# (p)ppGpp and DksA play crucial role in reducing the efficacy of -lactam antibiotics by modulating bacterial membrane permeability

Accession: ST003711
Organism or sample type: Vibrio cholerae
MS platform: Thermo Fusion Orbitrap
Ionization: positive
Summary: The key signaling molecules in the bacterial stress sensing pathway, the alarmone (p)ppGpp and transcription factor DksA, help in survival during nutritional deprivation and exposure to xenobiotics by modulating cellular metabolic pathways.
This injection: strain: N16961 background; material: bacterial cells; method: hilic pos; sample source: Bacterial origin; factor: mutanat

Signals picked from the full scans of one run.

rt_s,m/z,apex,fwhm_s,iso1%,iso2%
130,264.108,3.3e4,11,-,-
130,738.528,3.0e4,12,-,-
130,734.993,2.8e4,30,-,-
130,562.343,2.4e4,9,56,-
130,161.092,1.8e4,18,-,-
130,490.233,1.6e4,11,-,-
130,540.331,1.6e4,16,61,-
130,518.317,1.2e4,19,-,-
130,144.066,9.5e3,16,-,-
130,258.279,8.9e3,7,-,-
130,116.071,7.9e3,32,-,-
130,134.081,7.8e3,16,-,-
130,100.076,5.2e3,23,-,-
132,779.849,4.7e4,7,-,-
132,750.932,4.4e4,7,-,-
132,414.215,3.7e4,18,-,-
132,243.170,3.4e4,30,-,-
132,426.262,3.3e4,12,29,-
132,760.917,3.1e4,7,-,-
132,672.409,2.7e4,16,60,-
132,584.356,2.7e4,11,53,-
132,771.861,2.7e4,7,-,-
132,606.370,2.7e4,11,61,-
132,245.095,2.6e4,18,-,-
132,628.383,2.5e4,14,73,-
132,288.253,2.4e4,11,-,-
132,738.951,2.1e4,9,-,-
132,759.881,2.1e4,7,-,-
132,470.342,1.7e4,28,-,-
132,212.078,1.4e4,12,-,-
132,301.212,1.4e4,9,-,-
132,145.097,1.4e4,11,-,-
132,449.349,1.4e4,7,-,-
132,128.071,1.3e4,18,-,-
132,728.463,1.2e4,25,-,-
132,736.955,1.2e4,11,-,-
132,120.056,1.2e4,14,-,-
132,421.317,1.1e4,7,-,-
132,285.229,9.8e3,7,-,-
132,331.223,9.2e3,7,-,-
132,480.280,8.4e3,211,-,-
132,594.821,7.8e3,12,-,-
132,424.246,6.3e3,7,-,-
134,798.782,5.0e4,7,-,-
134,796.784,4.8e4,7,-,-
134,794.787,4.4e4,7,-,-
134,588.410,4.0e4,7,-,-
134,302.064,3.8e4,12,-,-
134,819.711,3.1e4,9,-,-
134,817.714,3.1e4,9,-,-
134,624.481,3.0e4,5,-,-
134,800.779,2.9e4,7,-,-
134,650.396,2.9e4,11,73,-
134,815.717,2.8e4,11,-,-
134,838.643,2.6e4,18,-,-
134,360.202,2.6e4,11,-,-
134,474.285,2.6e4,11,36,-
134,801.740,2.4e4,9,-,-
134,840.640,2.3e4,18,-,-
134,473.265,2.2e4,14,-,-
134,694.422,2.0e4,16,74,-
134,821.708,2.0e4,14,-,-
134,820.672,1.8e4,12,-,-
134,278.123,1.7e4,18,-,-
134,803.737,1.7e4,5,-,-
134,494.566,1.6e4,21,41,-
134,842.637,1.6e4,7,-,-
134,778.814,1.6e4,7,-,-
134,799.743,1.5e4,7,-,-
134,504.296,1.5e4,12,-,-
134,822.669,1.5e4,12,-,-
134,813.720,1.3e4,12,-,-
134,857.576,1.3e4,16,-,-
134,845.596,1.2e4,14,-,-
134,784.805,1.2e4,5,-,-
134,843.599,1.2e4,23,-,-
134,826.664,1.2e4,25,-,-
134,453.168,1.1e4,30,-,-
134,805.734,9.9e3,7,-,-
134,219.209,9.7e3,7,-,-
134,616.834,9.6e3,12,-,-
134,434.780,7.0e3,7,-,-
134,865.564,5.9e3,16,-,-
135,522.597,3.4e4,27,40,-
135,235.119,3.1e4,18,-,-
135,186.828,2.2e4,50,-,-
135,861.570,1.8e4,18,-,-
135,836.646,1.8e4,12,-,-
135,859.573,1.8e4,18,-,-
135,302.208,1.7e4,14,-,-
135,498.365,1.6e4,11,-,-
135,716.435,1.5e4,14,85,-
135,457.338,1.5e4,12,-,-
135,880.502,1.5e4,23,-,-
135,824.667,1.5e4,16,-,-
135,882.499,1.4e4,25,-,-
135,188.825,1.3e4,50,-,-
135,841.602,1.3e4,14,-,-
135,178.951,1.2e4,9,-,-
135,236.113,1.2e4,9,-,-
